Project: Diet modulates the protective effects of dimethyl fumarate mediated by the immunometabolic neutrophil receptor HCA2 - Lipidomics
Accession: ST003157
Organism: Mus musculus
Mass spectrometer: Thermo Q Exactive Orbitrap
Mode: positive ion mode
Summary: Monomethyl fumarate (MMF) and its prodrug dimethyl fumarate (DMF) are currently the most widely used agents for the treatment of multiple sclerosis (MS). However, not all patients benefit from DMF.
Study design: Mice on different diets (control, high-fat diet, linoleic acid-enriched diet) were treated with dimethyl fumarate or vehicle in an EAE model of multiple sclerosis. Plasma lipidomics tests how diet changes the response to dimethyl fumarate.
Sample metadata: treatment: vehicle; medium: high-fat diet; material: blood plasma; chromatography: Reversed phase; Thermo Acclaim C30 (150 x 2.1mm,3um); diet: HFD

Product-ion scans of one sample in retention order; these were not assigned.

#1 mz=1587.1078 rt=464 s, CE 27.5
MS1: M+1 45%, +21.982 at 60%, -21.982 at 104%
146.9820 21
184.0740 100
185.0772 5
595.4728 11
596.4717 12
597.4777 11
645.4883 15
646.4913 22
647.4944 14
721.4694 5
770.4896 6
771.4881 5
779.5390 5
780.5486 6

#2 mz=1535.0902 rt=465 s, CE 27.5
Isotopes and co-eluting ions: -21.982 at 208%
146.9825 21
184.0739 100
198.0897 4
595.4689 13
596.4793 17
597.4720 5
719.4634 6
720.4636 7
779.5326 5

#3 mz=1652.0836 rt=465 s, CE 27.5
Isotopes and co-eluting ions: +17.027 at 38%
146.9823 41
198.0892 11
239.3254 6
404.3388 6
573.4896 11
595.4710 54
642.9304 9
645.4871 100
646.4905 10
706.7384 8
719.4666 40
769.4755 43
778.5445 32
828.5606 31

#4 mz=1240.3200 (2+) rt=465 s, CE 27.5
595.4693 37
596.4776 6
623.5142 7
645.4871 100
645.5890 6
646.4871 26
719.4702 23
769.4775 52
770.4872 15
778.5392 29
779.5386 11
828.5521 56
829.5577 20
2249.0276 7

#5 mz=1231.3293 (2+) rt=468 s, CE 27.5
337.2750 4
623.5063 7
645.4875 100
646.4912 32
769.4815 38
770.4826 12
828.5536 40
829.5557 9

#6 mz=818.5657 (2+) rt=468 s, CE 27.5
184.0739 100

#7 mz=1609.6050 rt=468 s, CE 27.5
146.9824 30
184.0733 13
198.0896 9
595.4760 24
619.4739 16
620.4775 12
645.4872 100
645.5896 8
646.4897 24
719.4673 11
769.4759 27
770.4874 13
778.5468 10
828.5548 17

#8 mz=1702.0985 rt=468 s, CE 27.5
146.9820 26
318.2304 9
344.6317 9
357.5186 8
359.1448 8
463.2819 8
623.5116 10
645.4877 100
646.4940 43
769.4721 41
770.4909 18
828.5565 28
829.5591 12
1637.5815 11

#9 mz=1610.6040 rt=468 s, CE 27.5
146.9823 58
184.0740 50
198.0892 12
595.4732 28
596.4785 19
619.4745 11
645.4875 100
646.4897 65
647.5001 23
769.4846 31
770.4879 22
828.5565 24
829.5530 10
830.5605 12

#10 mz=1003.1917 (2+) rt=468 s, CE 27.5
227.7885 4
245.2689 5
259.4644 4
309.2796 100
310.2831 17
347.5043 4
441.0201 4
444.5529 5
476.0655 5
506.8095 5
859.6075 6
1175.5751 7

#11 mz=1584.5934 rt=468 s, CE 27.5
146.9822 50
198.0896 5
337.2744 5
465.2407 4
489.2409 4
573.4885 16
595.4721 73
623.5069 5
645.4872 100
646.4932 5
719.4656 32
769.4785 29
778.5385 25
828.5535 24

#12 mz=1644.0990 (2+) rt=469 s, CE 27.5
493.3680 16
539.7254 18
595.4667 23
645.4892 100
646.4957 53
684.4884 17
719.4655 30
769.4847 47
770.4838 41
778.5439 21
828.5554 50
829.5599 35
1101.5503 23
1771.9958 20

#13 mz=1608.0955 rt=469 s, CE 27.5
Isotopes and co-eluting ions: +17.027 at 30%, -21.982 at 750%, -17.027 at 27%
146.9816 31
184.0734 21
390.8867 19
619.4738 70
621.7391 23
645.4874 100
652.9316 27
743.4688 35
746.6511 24
769.4828 33
802.5361 39
901.1266 23
1066.9672 26
1382.2701 27

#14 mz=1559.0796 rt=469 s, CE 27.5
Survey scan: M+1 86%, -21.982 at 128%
124.4867 17
146.9815 100
201.1924 23
238.5754 28
242.6357 28
595.4762 56
619.4705 63
802.5420 34
1270.7588 42

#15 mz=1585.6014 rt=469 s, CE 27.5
146.9822 98
184.0737 31
573.4939 19
595.4718 78
596.4748 55
645.4876 100
646.4896 86
719.4681 28
720.4625 23
769.4811 28
770.4803 28
778.5415 21
779.5385 24
829.5643 19

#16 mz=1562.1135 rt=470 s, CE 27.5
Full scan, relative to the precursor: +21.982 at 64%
184.0739 100
185.0773 6

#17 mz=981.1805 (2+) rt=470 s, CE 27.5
309.2794 100
309.3140 4
310.2833 16

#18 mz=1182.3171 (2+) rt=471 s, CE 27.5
198.0410 9
205.1090 9
358.6343 13
573.4836 15
595.4692 100
596.4750 39
645.4894 43
646.4927 34
719.4664 33
720.4675 37
769.4838 32
778.5446 44
779.5452 31

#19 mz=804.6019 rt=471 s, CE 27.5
81.0701 5
86.0967 38
95.0858 4
146.9823 100
184.0739 74
465.2392 5
599.5049 17
621.4873 58
745.4800 10

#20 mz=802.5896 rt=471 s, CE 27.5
86.0967 37
91.9506 9
146.9824 62
184.0740 100
597.4897 6
619.4713 65
743.4616 9

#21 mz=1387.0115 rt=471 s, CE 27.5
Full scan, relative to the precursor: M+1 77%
106.1405 14
146.9823 28
204.0867 22
261.7110 14
293.0132 14
307.0871 14
334.8878 14
390.9840 14
645.4875 100
1013.3024 17
1230.8102 18

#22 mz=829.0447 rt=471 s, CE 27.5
81.0701 4
86.0966 43
91.9526 9
95.0861 5
119.0859 4
146.9822 100
337.2760 10
489.2384 5
623.5029 7
645.4871 94
646.4893 12
769.4813 10

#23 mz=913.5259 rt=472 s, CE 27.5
73.0965 15
86.0965 31
91.9540 52
138.0196 20
146.9821 22
262.2630 20
301.6993 19
310.9326 24
439.2794 20
521.5151 22
645.4890 100
835.1786 18
840.3685 24

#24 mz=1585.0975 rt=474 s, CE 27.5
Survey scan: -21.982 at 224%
146.9824 94
184.0736 27
595.4726 51
596.4723 22
599.5050 19
619.4720 32
620.4766 17
621.4892 100
645.4844 68
646.4971 35
719.4556 23
745.4826 34
778.5397 28
804.5562 41

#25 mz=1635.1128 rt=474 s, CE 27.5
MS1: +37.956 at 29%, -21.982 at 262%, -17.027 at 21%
146.9822 70
176.1234 14
182.5351 12
184.0739 22
286.3270 14
297.8899 19
621.4919 60
645.4908 100
646.4952 49
650.9160 19
669.4893 21
769.4865 35
828.5571 25
1020.1110 21

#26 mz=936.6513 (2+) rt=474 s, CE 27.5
133.0857 12
177.1124 4
309.2794 100
778.3216 5
883.4413 4
886.1168 4
1199.6736 4

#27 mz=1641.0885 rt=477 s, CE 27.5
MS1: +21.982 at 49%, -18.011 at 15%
184.0740 100

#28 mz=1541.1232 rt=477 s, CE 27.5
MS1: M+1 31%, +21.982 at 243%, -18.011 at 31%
184.0739 100
185.0777 12

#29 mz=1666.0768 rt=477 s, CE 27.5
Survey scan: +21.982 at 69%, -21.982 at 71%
146.9818 25
184.0739 100
239.8577 5
395.2126 6
621.4893 25
622.4916 27
623.4965 11
745.4810 10
746.4884 13
804.5519 12
805.5686 10
1259.2002 7

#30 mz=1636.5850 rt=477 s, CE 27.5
146.9821 63
184.0739 37
286.3320 8
383.9109 8
599.5063 27
600.5126 10
621.4864 100
622.4871 44
645.4924 14
745.4741 35
746.4859 19
804.5512 36
805.5472 10
1372.4111 11

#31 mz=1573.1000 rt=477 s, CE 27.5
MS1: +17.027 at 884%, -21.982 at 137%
146.9820 52
184.0731 21
595.4727 23
599.5032 18
607.4711 23
608.4778 28
621.4868 100
645.4872 12
723.2597 13
745.4822 34
746.4847 14
804.5593 31
922.8118 13
1085.0264 18

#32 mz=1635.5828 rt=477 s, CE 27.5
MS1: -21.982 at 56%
146.9822 88
184.0735 23
202.5380 13
216.1845 13
378.1479 15
599.5043 28
621.4866 100
622.4972 20
645.4909 36
646.4912 19
745.4824 41
804.5551 42
898.9520 19
1226.3739 21

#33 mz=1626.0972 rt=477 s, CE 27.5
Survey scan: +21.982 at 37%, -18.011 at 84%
146.9819 18
184.0741 100
406.3642 7
502.3360 6
507.2002 8
599.5051 8
621.4912 27
622.4941 15
674.5792 7
727.2983 6
745.4841 14
746.4866 7
804.5646 8
1485.2445 8

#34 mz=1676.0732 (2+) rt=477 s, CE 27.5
243.7308 24
309.6495 35
344.3492 28
348.5652 29
621.4910 100
745.4808 54
746.4834 38
804.5629 84
805.5565 69
909.6022 38
1046.6185 45
1721.3993 39
1851.5699 39
2184.4504 42

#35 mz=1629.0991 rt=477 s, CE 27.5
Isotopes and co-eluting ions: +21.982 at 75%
118.2297 10
135.9040 9
146.9816 52
147.7012 9
184.0738 71
194.5067 16
259.1468 14
348.7661 16
398.5644 15
621.4844 100
622.4918 73
745.4857 38
746.4823 31
804.5567 29

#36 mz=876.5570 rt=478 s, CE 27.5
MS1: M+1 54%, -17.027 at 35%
91.9525 100
171.2029 22
351.3524 23
380.4103 29
669.8898 29

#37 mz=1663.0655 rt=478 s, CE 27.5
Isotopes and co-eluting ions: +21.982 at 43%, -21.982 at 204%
146.9822 47
184.0741 67
364.4246 5
595.4706 6
599.5084 21
621.4882 100
622.4901 11
623.4994 8
695.5018 9
745.4811 39
746.4770 7
798.6692 6
804.5554 21
1415.4136 7

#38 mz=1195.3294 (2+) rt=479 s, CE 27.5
599.5051 21
600.5079 5
621.4872 100
622.4910 27
745.4803 51
746.4810 15
804.5541 53
805.5558 16

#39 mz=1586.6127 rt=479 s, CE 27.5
146.9822 40
198.0894 5
465.2406 5
599.5057 20
621.4873 100
622.4903 11
745.4801 42
746.4843 5
804.5537 33
805.5583 6

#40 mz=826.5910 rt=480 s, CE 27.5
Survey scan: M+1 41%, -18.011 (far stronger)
86.0966 6
91.9482 6
91.9547 6
184.0739 100

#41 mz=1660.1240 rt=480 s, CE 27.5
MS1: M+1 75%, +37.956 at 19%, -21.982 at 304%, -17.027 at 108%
146.9823 43
255.3046 8
396.9832 8
488.4847 10
507.4317 16
507.5112 10
539.3930 11
621.4909 72
687.6729 10
695.5025 100
745.4834 33
804.5567 22
819.4963 14
1176.5695 11

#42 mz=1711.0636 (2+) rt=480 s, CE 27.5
283.6694 7
317.5849 8
369.6156 8
599.5094 19
621.4874 100
745.4843 66
798.3515 10
804.5549 96
3099.5466 12

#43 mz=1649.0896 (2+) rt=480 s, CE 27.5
283.0629 5
313.5941 7
494.7373 7
538.0085 6
599.5094 12
621.4867 100
622.4909 23
623.5023 10
745.4813 59
746.4834 12
764.9641 6
804.5556 68
805.5629 18
2705.5403 10

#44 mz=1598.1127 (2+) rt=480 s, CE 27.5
509.6165 10
599.5050 14
621.4861 100
622.4915 44
645.4830 41
646.4944 20
745.4833 72
746.4907 27
769.4839 23
770.4810 10
804.5539 89
805.5616 36
828.5573 28
829.5580 14

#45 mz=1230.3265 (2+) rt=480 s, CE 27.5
345.3036 9
502.3308 11
599.5060 11
600.5150 16
621.4872 100
622.4935 55
632.8508 8
745.4811 48
746.4898 32
804.5534 71
805.5596 55
808.6984 9
953.5799 10
2133.0598 12

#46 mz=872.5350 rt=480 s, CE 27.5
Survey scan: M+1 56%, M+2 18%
69.0537 5
86.0967 34
91.9477 5
91.9540 10
146.9823 93
465.2408 5
599.5051 26
621.4877 100
745.4809 31
804.5547 17

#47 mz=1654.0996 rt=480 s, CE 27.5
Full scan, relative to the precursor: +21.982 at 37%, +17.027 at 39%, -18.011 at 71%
146.9822 57
184.0732 41
402.3799 10
405.1314 12
599.5060 19
600.5121 14
621.4882 100
622.4941 62
622.5843 16
731.9900 12
745.4786 61
746.4860 24
804.5547 46
805.5574 26

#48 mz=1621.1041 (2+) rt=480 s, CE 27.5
385.2192 11
450.4106 11
599.5032 24
600.5139 15
621.4879 89
622.4943 29
667.2363 13
745.4845 62
746.4857 41
804.5576 100
805.5596 39
1277.1346 18
2098.4175 17

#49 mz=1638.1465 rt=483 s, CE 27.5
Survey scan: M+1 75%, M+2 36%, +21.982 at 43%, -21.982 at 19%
146.9818 6
184.0741 100
621.4903 6
745.4836 5

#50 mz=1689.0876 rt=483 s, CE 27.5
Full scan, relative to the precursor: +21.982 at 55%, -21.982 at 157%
146.9821 45
184.0744 32
286.0863 6
556.3480 7
576.5068 8
586.9349 7
599.5062 23
621.4878 100
622.4986 10
745.4821 43
745.6893 6
804.5527 44
805.5471 8
940.6207 8

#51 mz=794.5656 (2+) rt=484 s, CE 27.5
184.0740 100

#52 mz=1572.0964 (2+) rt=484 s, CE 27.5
240.9114 10
400.2548 13
437.2564 14
607.4727 100
621.4822 59
731.4653 50
745.4854 54
790.5443 36
804.5497 64
940.6182 19
1664.1631 18
1773.4728 17
2166.9458 18
2627.8538 21

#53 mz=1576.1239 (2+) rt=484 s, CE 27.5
342.4554 27
502.3295 100
508.6610 35
621.4910 79
746.4808 44
782.5771 45
804.5514 59
2538.8181 40

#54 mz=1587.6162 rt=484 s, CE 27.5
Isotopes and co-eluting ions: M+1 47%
146.9823 67
184.0739 30
198.0900 8
465.2415 5
599.5067 18
600.5068 17
621.4879 100
622.4905 71
623.4983 4
745.4807 40
746.4852 29
804.5532 29
805.5572 29

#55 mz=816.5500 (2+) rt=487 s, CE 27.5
146.9823 22
184.0739 36
325.2741 5
611.5033 7
633.4877 100
757.4811 28
816.5533 14

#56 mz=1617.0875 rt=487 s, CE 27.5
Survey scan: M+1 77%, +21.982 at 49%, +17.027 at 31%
146.9817 5
184.0739 100
649.5520 5
795.2505 6
928.2297 5

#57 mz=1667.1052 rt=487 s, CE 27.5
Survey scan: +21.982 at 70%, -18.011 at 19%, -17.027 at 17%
146.9823 12
164.5993 4
184.0739 100
321.1789 4
450.5409 5
537.6042 6
619.1817 6
621.4915 11
1388.6294 7
1574.4158 7

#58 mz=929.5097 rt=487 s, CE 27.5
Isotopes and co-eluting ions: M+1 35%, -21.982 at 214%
89.0601 7
91.9480 7
91.9535 12
286.9618 8
286.9915 100
309.2816 5
519.0741 4
929.5052 13

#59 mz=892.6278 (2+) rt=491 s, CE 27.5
133.0858 12
177.1119 6
309.2796 100
310.2822 21
491.4739 5
899.9926 5
1493.6934 5
1568.1440 5

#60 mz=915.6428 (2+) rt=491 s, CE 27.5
133.0860 19
146.9825 8
184.0733 8
189.0495 8
309.2796 100
310.2837 38
596.4777 18
634.8234 11
720.4788 13
779.5463 13
947.4285 11
1095.0862 13
1657.0938 14
1783.3748 11
